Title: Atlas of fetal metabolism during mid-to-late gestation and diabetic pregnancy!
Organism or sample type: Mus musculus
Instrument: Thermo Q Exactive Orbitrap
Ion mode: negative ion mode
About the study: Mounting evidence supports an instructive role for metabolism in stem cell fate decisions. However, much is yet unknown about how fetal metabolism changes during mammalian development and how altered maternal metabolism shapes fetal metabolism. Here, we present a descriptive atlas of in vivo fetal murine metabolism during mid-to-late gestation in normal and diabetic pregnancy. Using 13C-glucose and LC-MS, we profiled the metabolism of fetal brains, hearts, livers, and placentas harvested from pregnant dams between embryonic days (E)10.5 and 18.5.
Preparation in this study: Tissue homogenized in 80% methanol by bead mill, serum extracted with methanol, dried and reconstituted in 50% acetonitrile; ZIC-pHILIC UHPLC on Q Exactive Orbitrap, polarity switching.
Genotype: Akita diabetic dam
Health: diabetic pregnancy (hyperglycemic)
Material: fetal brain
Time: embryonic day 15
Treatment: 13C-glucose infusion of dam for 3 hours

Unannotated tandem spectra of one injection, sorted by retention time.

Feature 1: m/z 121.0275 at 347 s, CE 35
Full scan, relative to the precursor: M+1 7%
93.0328 109
94.9916 68
121.0275 999

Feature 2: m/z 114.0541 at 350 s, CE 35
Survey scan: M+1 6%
66.0332 17
86.0228 8
112.0386 5
114.0541 999

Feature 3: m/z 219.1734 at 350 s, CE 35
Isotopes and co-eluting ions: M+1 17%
114.0541 13
219.1735 999

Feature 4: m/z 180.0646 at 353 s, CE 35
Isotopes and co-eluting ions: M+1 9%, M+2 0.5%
72.0073 296
93.0327 248
119.0482 607
163.0380 999
164.0417 35
180.0645 840

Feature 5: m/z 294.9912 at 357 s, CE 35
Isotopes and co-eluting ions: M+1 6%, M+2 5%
83.0120 206
111.0068 996
120.9749 496
129.0175 276
135.0279 235
138.9855 936
144.9943 154
155.0136 999
159.0449 497
177.0555 800
188.9841 414
189.0003 83
232.9910 528
235.0610 113

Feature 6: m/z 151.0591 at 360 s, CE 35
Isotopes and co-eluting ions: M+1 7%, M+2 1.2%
54.8995 285
71.0121 783
72.0153 300
78.9572 999
89.0225 371
90.0261 406
102.0255 603
106.9794 284
122.0349 453
142.0393 327

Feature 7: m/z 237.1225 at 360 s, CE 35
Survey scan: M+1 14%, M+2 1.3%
59.0121 13
61.9865 58
79.9555 17
87.0067 23
95.9459 11
114.0542 51
153.1420 13
166.0523 345
191.1159 14
193.1326 139
215.8499 13
237.1225 999

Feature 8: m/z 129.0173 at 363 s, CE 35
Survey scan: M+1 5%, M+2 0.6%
55.0174 32
57.0329 474
58.9922 309
67.0171 999
68.0204 40
68.9939 244
71.0120 40
83.0121 32
85.0275 185
129.0174 101

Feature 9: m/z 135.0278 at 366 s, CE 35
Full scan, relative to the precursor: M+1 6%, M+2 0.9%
59.0121 44
72.9913 144
75.0069 999
117.0173 91
135.0277 698

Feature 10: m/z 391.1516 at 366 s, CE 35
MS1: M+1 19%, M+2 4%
93.0327 32
163.0381 104
166.0521 267
180.0644 999
196.0623 74

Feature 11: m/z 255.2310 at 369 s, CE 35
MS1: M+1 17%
61.9865 50
80.9144 14
93.9908 11
94.9786 19
219.0117 52
255.2309 999

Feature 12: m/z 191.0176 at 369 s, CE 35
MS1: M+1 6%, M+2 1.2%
57.0328 241
59.0121 490
71.0120 999
71.0495 223
77.9501 245
85.0277 542
87.0069 243
89.0108 305
89.0226 591
101.0228 359
129.0171 419
131.0220 490
158.8990 253

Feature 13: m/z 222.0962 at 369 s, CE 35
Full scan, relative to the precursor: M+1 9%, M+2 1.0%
57.0329 91
59.0121 108
59.9836 101
60.9914 999
71.0120 121
73.0277 348
83.0121 42
87.0069 60
101.0224 364
130.0489 104

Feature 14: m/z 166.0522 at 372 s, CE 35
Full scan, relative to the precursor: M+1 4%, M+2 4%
68.9939 59
79.9555 388
80.9632 36
124.0053 13
124.0132 89
166.0522 999

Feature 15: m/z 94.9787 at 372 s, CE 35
76.9682 999
94.9786 647

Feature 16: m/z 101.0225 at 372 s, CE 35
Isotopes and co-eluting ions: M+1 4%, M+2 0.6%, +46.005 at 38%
55.0173 35
56.9941 999
57.0328 93
59.0122 47
60.9914 586
71.0122 87
73.0276 86
101.0222 43

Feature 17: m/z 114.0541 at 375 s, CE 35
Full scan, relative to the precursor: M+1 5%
66.0331 18
71.0120 25
114.0541 999

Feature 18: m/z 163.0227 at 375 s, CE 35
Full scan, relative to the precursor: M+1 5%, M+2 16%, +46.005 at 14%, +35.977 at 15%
59.0122 205
71.0121 35
72.9912 37
103.0017 999
163.0224 53

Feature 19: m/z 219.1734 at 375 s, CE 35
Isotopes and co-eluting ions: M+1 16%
60.9914 53
99.0431 8
128.0695 5
135.0278 5
158.1166 6
160.0596 7
219.1736 999

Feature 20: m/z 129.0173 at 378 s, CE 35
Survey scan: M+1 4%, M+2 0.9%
51.0450 131
57.0328 156
70.0280 374
71.0120 177
72.9912 400
85.0276 223
87.0431 589
88.0385 903
114.0178 999

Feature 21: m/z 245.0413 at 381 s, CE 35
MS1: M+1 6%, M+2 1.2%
78.9572 357
152.9938 999
171.0042 489
245.0412 460

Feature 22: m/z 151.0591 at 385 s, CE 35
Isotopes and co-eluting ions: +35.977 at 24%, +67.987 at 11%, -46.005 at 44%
71.0121 590
71.0986 242
78.9572 999
83.9774 249
84.0600 249
105.9828 263
109.1414 245
122.0354 331

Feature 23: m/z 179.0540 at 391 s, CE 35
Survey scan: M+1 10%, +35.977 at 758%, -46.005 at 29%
59.0121 312
71.0121 999
73.0277 251
79.9556 414
80.9633 212
89.0227 729
101.0225 908
106.9788 371
113.0224 117
117.0650 151
119.0330 136
124.0056 169
145.0125 476
163.0593 151

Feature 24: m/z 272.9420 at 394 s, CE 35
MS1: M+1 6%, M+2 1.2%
80.9150 999

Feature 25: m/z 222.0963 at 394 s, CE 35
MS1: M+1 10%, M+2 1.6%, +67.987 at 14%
57.0328 96
59.0122 136
59.9834 83
60.9914 999
71.0120 130
73.0276 312
83.0119 42
87.0068 50
101.0223 330
130.0488 97
165.0380 55

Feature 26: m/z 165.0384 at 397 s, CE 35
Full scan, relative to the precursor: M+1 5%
68.9940 597
79.9555 140
96.0184 157
97.0023 31
124.0132 999
142.0237 47

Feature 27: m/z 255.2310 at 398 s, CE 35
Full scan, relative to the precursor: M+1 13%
69.0520 14
70.0555 102
80.9149 309
80.9633 18
88.0383 12
94.9228 35
124.0054 33
132.0557 103
133.0593 16
135.0275 13
146.0802 13
166.0156 113
219.8434 160
255.2309 999

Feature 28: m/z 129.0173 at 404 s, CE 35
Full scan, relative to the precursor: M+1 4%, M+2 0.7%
55.0173 45
57.0329 400
58.9922 348
67.0172 999
68.0490 88
68.9939 293
71.0123 32
73.0279 34
74.0231 52
83.0123 72
85.0277 337
99.0072 42
111.0073 53
129.0178 100

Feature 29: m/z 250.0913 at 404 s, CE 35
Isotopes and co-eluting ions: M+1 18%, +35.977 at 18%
59.0122 61
66.0332 39
68.0488 691
71.0120 50
73.0277 99
88.0385 205
89.0226 53
92.0488 55
98.0595 34
109.0277 49
110.0592 165
130.0489 999

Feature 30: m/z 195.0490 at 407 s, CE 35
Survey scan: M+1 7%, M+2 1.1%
59.0121 141
71.0120 96
72.9912 61
75.0069 999
85.0275 59
87.0069 128
89.0225 205
99.0068 59
101.0225 37
129.0172 243
141.0174 47
159.0279 39
177.0383 286
195.0489 820

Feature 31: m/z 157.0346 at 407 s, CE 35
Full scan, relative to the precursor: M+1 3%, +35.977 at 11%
71.0232 126
72.0073 63
97.0024 999
112.0357 54
113.0589 175
114.0289 833
118.0490 90
129.9972 31
132.0130 37
140.0077 60
157.0347 68

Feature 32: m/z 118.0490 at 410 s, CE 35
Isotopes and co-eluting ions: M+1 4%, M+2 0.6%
72.0073 915
74.0229 999
118.0490 403

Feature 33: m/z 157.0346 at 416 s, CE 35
59.0598 240
68.9066 237
72.0071 237
88.0387 608
97.0640 999
115.0747 866
121.1466 266

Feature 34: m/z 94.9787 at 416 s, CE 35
76.9682 999
94.9786 642

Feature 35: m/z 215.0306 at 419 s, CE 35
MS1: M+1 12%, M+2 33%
63.0820 340
68.9412 333
87.0070 859
89.0223 999
127.0742 609
171.0641 469
171.1010 441
210.7733 412

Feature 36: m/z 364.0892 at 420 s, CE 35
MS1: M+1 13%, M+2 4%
79.9554 39
124.0053 999

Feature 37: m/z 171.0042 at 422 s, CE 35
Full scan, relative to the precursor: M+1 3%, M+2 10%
78.9572 999
96.9677 70
171.0049 151

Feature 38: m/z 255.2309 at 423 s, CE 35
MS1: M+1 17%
61.9865 47
78.9572 414
79.9556 22
80.9149 14
80.9633 21
96.9675 34
122.9827 14
124.0051 82
124.9989 37
152.9938 103
166.0158 272
171.0039 83
182.0566 271
255.2309 999

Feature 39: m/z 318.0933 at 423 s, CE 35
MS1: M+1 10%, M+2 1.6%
60.9914 245
78.9572 463
96.9676 86
122.9831 46
124.9989 342
126.0013 30
152.9938 243
167.0094 39
171.0042 999
181.0251 61
182.0566 125
197.0200 254
226.0469 96
256.0937 33

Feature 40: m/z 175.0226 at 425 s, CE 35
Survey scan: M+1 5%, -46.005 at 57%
59.0121 104
71.0120 342
72.9912 35
73.0276 31
87.0069 532
112.9865 31
115.0017 999
175.0226 217

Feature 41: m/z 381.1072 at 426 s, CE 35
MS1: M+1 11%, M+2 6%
79.9554 40
124.0053 999

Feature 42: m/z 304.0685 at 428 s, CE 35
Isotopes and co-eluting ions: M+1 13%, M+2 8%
79.9555 70
124.0053 999

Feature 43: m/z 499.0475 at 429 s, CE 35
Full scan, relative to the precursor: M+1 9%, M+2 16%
124.0053 999

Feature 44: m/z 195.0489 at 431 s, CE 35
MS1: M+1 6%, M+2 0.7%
59.0121 87
71.0121 84
72.9913 61
75.0069 999
85.0278 54
87.0069 103
89.0226 163
99.0069 62
111.0067 35
129.0172 242
141.0168 36
159.0281 59
177.0383 249
195.0489 648

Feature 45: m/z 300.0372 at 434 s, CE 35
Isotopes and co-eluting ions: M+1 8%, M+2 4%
71.0121 37
79.9554 42
115.0017 164
124.0053 999
175.0227 241

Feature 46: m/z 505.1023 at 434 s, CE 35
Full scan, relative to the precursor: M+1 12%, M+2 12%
124.0053 999

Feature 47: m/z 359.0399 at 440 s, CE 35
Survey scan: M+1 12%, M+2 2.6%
61.0085 38
83.0120 140
85.0276 49
95.0119 181
111.0068 70
113.0224 58
115.0017 66
139.0016 227
139.0180 60
157.0121 61
175.0227 153
201.0191 999
219.0297 42
359.0402 38

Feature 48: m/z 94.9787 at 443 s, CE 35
76.9682 999
94.9787 665

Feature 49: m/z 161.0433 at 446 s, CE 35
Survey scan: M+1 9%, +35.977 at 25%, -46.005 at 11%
59.0124 33
71.0122 49
73.0189 43
79.9558 42
85.0277 38
86.0308 35
94.9789 47
96.9645 68
103.0019 100
124.0053 999
152.9697 92

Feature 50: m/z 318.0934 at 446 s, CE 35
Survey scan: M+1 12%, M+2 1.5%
60.9914 233
78.9571 457
96.9676 78
122.9829 52
124.9988 370
126.0013 54
152.9938 239
167.0094 38
171.0042 999
181.0251 54
182.0566 110
197.0198 260
226.0464 94
256.0934 34

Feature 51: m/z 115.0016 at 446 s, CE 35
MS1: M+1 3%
59.0122 57
71.0120 77
87.0069 999
115.0019 33

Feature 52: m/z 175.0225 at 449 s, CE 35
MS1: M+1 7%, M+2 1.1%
59.0121 158
71.0120 330
72.9912 32
73.0276 32
85.0275 31
87.0069 546
115.0017 999
175.0226 207

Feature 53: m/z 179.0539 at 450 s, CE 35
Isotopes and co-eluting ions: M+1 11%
59.0121 543
60.0155 328
61.0160 152
61.0189 341
71.0086 150
71.0120 999
72.0154 189
73.0187 507
74.0223 231
89.0225 566
90.0169 134
91.0294 224
119.9366 191
152.9699 230

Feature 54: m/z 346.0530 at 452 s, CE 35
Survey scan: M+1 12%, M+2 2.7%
78.9572 999
96.9677 341
134.0451 156
150.9781 47
346.0531 34

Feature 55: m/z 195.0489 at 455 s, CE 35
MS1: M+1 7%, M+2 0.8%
59.0121 75
71.0120 106
72.9913 70
75.0069 999
85.0276 66
87.0068 161
89.0225 78
99.0068 211
101.0223 33
111.0070 42
129.0172 495
159.0278 182
177.0381 32
195.0489 668

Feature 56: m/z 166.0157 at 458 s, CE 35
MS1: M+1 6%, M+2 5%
68.9940 999
74.0221 105
78.9573 80
79.9555 345
80.9633 181
81.9514 37
89.0412 77
100.0388 76
118.0393 30
124.0051 66
127.0499 30
137.0087 67
150.0156 45

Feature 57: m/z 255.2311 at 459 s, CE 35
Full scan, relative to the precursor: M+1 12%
61.9866 39
63.0791 11
78.9572 31
79.9554 21
124.0054 286
134.0448 14
255.2309 999

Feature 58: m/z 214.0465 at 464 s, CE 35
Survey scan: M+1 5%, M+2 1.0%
78.9572 622
140.0097 999
152.9938 231
214.0466 365

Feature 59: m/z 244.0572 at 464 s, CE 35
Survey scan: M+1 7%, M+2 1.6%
60.9914 611
78.9572 999
95.9599 281
96.9676 719
122.9832 264
138.9779 33
152.0098 189

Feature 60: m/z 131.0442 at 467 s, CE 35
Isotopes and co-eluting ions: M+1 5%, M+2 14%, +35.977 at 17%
65.9126 140
71.0120 230
72.0153 130
73.0274 152
83.9921 140
88.0383 217
89.0418 999
90.0451 139
103.9185 371
115.0018 320
116.0055 199
